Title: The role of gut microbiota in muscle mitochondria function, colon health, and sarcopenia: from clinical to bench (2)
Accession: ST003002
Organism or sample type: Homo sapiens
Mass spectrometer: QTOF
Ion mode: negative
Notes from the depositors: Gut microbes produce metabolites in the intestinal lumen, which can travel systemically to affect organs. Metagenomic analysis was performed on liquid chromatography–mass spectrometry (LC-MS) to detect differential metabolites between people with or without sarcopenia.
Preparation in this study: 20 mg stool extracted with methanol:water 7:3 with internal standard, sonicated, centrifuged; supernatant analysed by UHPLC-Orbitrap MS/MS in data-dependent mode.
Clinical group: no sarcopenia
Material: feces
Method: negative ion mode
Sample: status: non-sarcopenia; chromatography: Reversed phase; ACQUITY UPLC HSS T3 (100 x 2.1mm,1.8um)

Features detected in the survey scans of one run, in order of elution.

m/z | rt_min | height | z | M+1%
259.049 | 4.27 | 1.0e3 | - | -
183.064 | 4.27 | 8.5e2 | - | -
343.141 | 4.27 | 5.5e2 | - | -
287.149 | 4.27 | 5.2e2 | - | -
439.987 | 4.27 | 1.1e3 | - | -
273.134 | 4.27 | 9.4e2 | - | -
631.253 | 4.27 | 5.7e2 | - | -
199.097 | 4.27 | 5.4e2 | - | -
337.105 | 4.27 | 5.0e2 | - | -
262.025 | 4.27 | 4.5e2 | - | -
373.084 | 4.27 | 4.2e2 | - | -
289.904 | 4.27 | 4.1e2 | - | -
357.192 | 4.27 | 2.8e2 | - | -
413.091 | 4.28 | 1.0e3 | - | -
441.985 | 4.28 | 7.9e2 | - | -
400.099 | 4.28 | 7.4e2 | - | -
375.107 | 4.28 | 5.7e2 | - | -
518.250 | 4.28 | 4.0e2 | - | -
435.071 | 4.28 | 4.0e2 | - | -
446.144 | 4.28 | 3.1e2 | - | -
143.071 | 4.28 | 2.9e2 | - | -
445.113 | 4.29 | 5.8e2 | - | -
285.113 | 4.29 | 5.1e2 | - | -
360.108 | 4.29 | 4.1e2 | - | -
347.169 | 4.29 | 4.1e2 | - | -
195.767 | 4.29 | 2.7e2 | - | -
733.273 | 4.31 | 9.1e2 | 1 | 45
657.288 | 4.31 | 7.2e2 | - | -
514.892 | 4.31 | 3.4e2 | - | -
1039.612 | 4.32 | 6.3e2 | 1 | 51
317.155 | 4.32 | 4.3e2 | - | -
665.316 | 4.32 | 6.6e2 | - | -
241.107 | 4.32 | 4.6e2 | - | -
120.076 | 4.33 | 5.7e2 | - | -
263.095 | 4.33 | 5.3e2 | - | -
981.016 | 4.33 | 3.8e2 | - | -
265.104 | 4.33 | 2.7e2 | - | -
164.066 | 4.34 | 8.6e2 | - | -
332.012 | 4.34 | 6.1e2 | - | -
367.988 | 4.34 | 5.8e2 | - | -
199.133 | 4.34 | 4.8e2 | - | -
358.150 | 4.34 | 4.1e2 | - | -
269.139 | 4.35 | 5.5e2 | - | -
306.119 | 4.35 | 2.6e2 | - | -
317.158 | 4.36 | 5.4e2 | - | -
319.129 | 4.36 | 4.3e2 | - | -
158.847 | 4.36 | 2.8e2 | - | -
594.259 | 4.37 | 6.4e2 | - | -
210.113 | 4.37 | 5.8e2 | - | -
141.017 | 4.37 | 5.5e2 | - | -
323.112 | 4.37 | 4.0e2 | - | -
275.143 | 4.37 | 2.8e2 | - | -
347.206 | 4.37 | 5.1e2 | - | -
259.145 | 4.38 | 6.4e2 | - | -
303.135 | 4.38 | 6.4e2 | - | -
341.195 | 4.38 | 4.6e2 | - | -
401.177 | 4.38 | 4.1e2 | - | -
466.291 | 4.38 | 3.4e2 | - | -
329.159 | 4.39 | 4.2e2 | - | -
357.190 | 4.39 | 3.6e2 | - | -
113.989 | 4.39 | 2.6e2 | - | -
605.295 | 4.40 | 4.0e2 | - | -
227.129 | 4.41 | 1.0e3 | - | -
345.155 | 4.41 | 1.0e3 | - | -
439.830 | 4.41 | 7.7e2 | - | -
267.121 | 4.41 | 6.6e2 | - | -
248.979 | 4.41 | 5.9e2 | - | -
372.000 | 4.41 | 4.6e2 | - | -
273.168 | 4.41 | 4.3e2 | - | -
308.135 | 4.41 | 3.8e2 | - | -
255.124 | 4.41 | 3.7e2 | - | -
307.045 | 4.41 | 3.6e2 | - | -
983.990 | 4.41 | 3.0e2 | - | -
347.165 | 4.41 | 2.7e2 | - | -
441.828 | 4.42 | 1.0e3 | - | -
169.087 | 4.42 | 9.5e2 | - | -
370.004 | 4.42 | 9.4e2 | - | -
288.039 | 4.42 | 7.3e2 | - | -
143.108 | 4.42 | 5.0e2 | - | -
351.932 | 4.42 | 4.9e2 | - | -
323.012 | 4.42 | 4.6e2 | - | -
539.296 | 4.42 | 6.4e2 | - | -
468.249 | 4.42 | 3.9e2 | - | -
129.092 | 4.43 | 5.7e2 | - | -
434.205 | 4.43 | 3.8e2 | - | -
420.019 | 4.43 | 3.8e2 | - | -
449.159 | 4.44 | 1.1e3 | - | -
271.061 | 4.44 | 8.1e2 | - | -
290.194 | 4.44 | 3.5e2 | - | -
689.374 | 4.45 | 9.1e2 | - | -
427.070 | 4.45 | 8.7e2 | - | -
667.285 | 4.45 | 8.2e2 | - | -
681.300 | 4.45 | 7.9e2 | 1 | 46
365.080 | 4.45 | 6.4e2 | - | -
675.360 | 4.45 | 5.2e2 | - | -
500.014 | 4.45 | 5.1e2 | - | -
498.017 | 4.45 | 4.9e2 | - | -
703.390 | 4.45 | 3.6e2 | - | -
301.165 | 4.45 | 2.5e2 | - | -
259.119 | 4.46 | 9.8e2 | - | -
465.185 | 4.46 | 6.6e2 | - | -
124.077 | 4.46 | 5.6e2 | - | -
446.144 | 4.46 | 4.8e2 | - | -
269.045 | 4.46 | 4.7e2 | - | -
417.249 | 4.46 | 2.9e2 | - | -
315.124 | 4.47 | 8.2e2 | - | -
512.032 | 4.47 | 7.2e2 | - | -
514.029 | 4.47 | 6.8e2 | - | -
401.175 | 4.47 | 4.2e2 | - | -
443.193 | 4.47 | 4.1e2 | - | -
444.129 | 4.47 | 4.1e2 | - | -
245.166 | 4.47 | 4.0e2 | - | -
516.245 | 4.47 | 3.8e2 | - | -
435.143 | 4.47 | 3.6e2 | - | -
416.166 | 4.47 | 3.5e2 | - | -
239.128 | 4.47 | 3.3e2 | - | -
353.170 | 4.47 | 7.6e2 | - | -
476.056 | 4.47 | 4.2e2 | - | -
373.185 | 4.47 | 4.1e2 | - | -
301.070 | 4.47 | 4.1e2 | - | -
379.186 | 4.47 | 3.6e2 | - | -
478.054 | 4.47 | 3.1e2 | - | -
233.139 | 4.47 | 2.5e2 | - | -
333.181 | 4.48 | 9.9e2 | - | -
220.115 | 4.48 | 7.3e2 | - | -
444.188 | 4.48 | 3.8e2 | - | -
146.058 | 4.48 | 3.2e2 | - | -
413.175 | 4.48 | 3.1e2 | - | -
220.846 | 4.49 | 3.7e2 | - | -
389.253 | 4.50 | 5.0e2 | - | -
763.327 | 4.50 | 4.8e2 | - | -
385.147 | 4.50 | 4.8e2 | - | -
357.189 | 4.50 | 4.4e2 | - | -
158.847 | 4.50 | 2.5e2 | - | -
121.030 | 4.51 | 1.2e3 | - | -
842.405 | 4.51 | 4.5e2 | - | -
160.106 | 4.51 | 4.4e2 | - | -
474.982 | 4.51 | 3.6e2 | - | -
184.098 | 4.51 | 3.6e2 | - | -
179.841 | 4.51 | 3.3e2 | - | -
532.265 | 4.52 | 8.2e2 | - | -
213.113 | 4.52 | 4.0e2 | - | -
241.107 | 4.52 | 3.7e2 | - | -
387.236 | 4.52 | 3.5e2 | - | -
195.933 | 4.52 | 2.9e2 | - | -
122.894 | 4.52 | 2.9e2 | - | -
400.171 | 4.52 | 1.1e3 | - | -
379.139 | 4.52 | 9.1e2 | - | -
212.129 | 4.52 | 7.6e2 | - | -
411.274 | 4.52 | 6.9e2 | - | -
500.015 | 4.52 | 4.4e2 | - | -
498.016 | 4.52 | 4.4e2 | - | -
201.113 | 4.53 | 4.6e2 | - | -
193.816 | 4.54 | 3.5e2 | - | -
283.968 | 4.54 | 3.3e2 | - | -
125.874 | 4.55 | 3.4e2 | - | -
541.373 | 4.56 | 7.2e2 | - | -
285.134 | 4.56 | 4.8e2 | - | -
401.216 | 4.56 | 4.4e2 | - | -
271.155 | 4.56 | 3.4e2 | - | -
502.254 | 4.57 | 5.8e2 | - | -
255.087 | 4.57 | 3.8e2 | - | -
341.197 | 4.57 | 3.6e2 | - | -
514.892 | 4.57 | 3.2e2 | - | -
201.802 | 4.57 | 7.5e2 | - | -
209.949 | 4.57 | 6.5e2 | - | -
1036.991 | 4.57 | 3.4e2 | - | -
371.170 | 4.57 | 3.2e2 | - | -
113.989 | 4.57 | 2.5e2 | - | -
187.860 | 4.58 | 3.7e2 | - | -
407.174 | 4.58 | 2.7e2 | - | -
255.115 | 4.59 | 4.8e2 | - | -
955.968 | 4.59 | 3.5e2 | - | -
441.128 | 4.59 | 3.5e2 | - | -
510.016 | 4.59 | 3.2e2 | - | -
177.845 | 4.59 | 3.2e2 | - | -
398.156 | 4.59 | 3.1e2 | - | -
293.035 | 4.60 | 8.3e2 | - | -
193.004 | 4.60 | 7.6e2 | - | -
347.160 | 4.60 | 6.9e2 | - | -
229.144 | 4.60 | 4.3e2 | - | -
298.983 | 4.60 | 4.3e2 | - | -
198.077 | 4.60 | 4.1e2 | - | -
273.161 | 4.60 | 3.9e2 | - | -
435.173 | 4.60 | 3.8e2 | - | -
315.134 | 4.60 | 3.4e2 | - | -
395.961 | 4.60 | 3.0e2 | - | -
445.096 | 4.61 | 1.2e3 | - | -
372.039 | 4.61 | 1.0e3 | - | -
296.008 | 4.61 | 9.9e2 | - | -
166.087 | 4.61 | 9.5e2 | - | -
643.368 | 4.61 | 8.8e2 | - | -
380.146 | 4.61 | 6.8e2 | - | -
182.082 | 4.61 | 6.8e2 | - | -
484.019 | 4.61 | 6.5e2 | - | -
194.083 | 4.61 | 5.8e2 | - | -
254.994 | 4.61 | 4.9e2 | - | -
271.191 | 4.61 | 4.9e2 | - | -
488.239 | 4.61 | 4.4e2 | - | -
416.167 | 4.61 | 4.2e2 | - | -
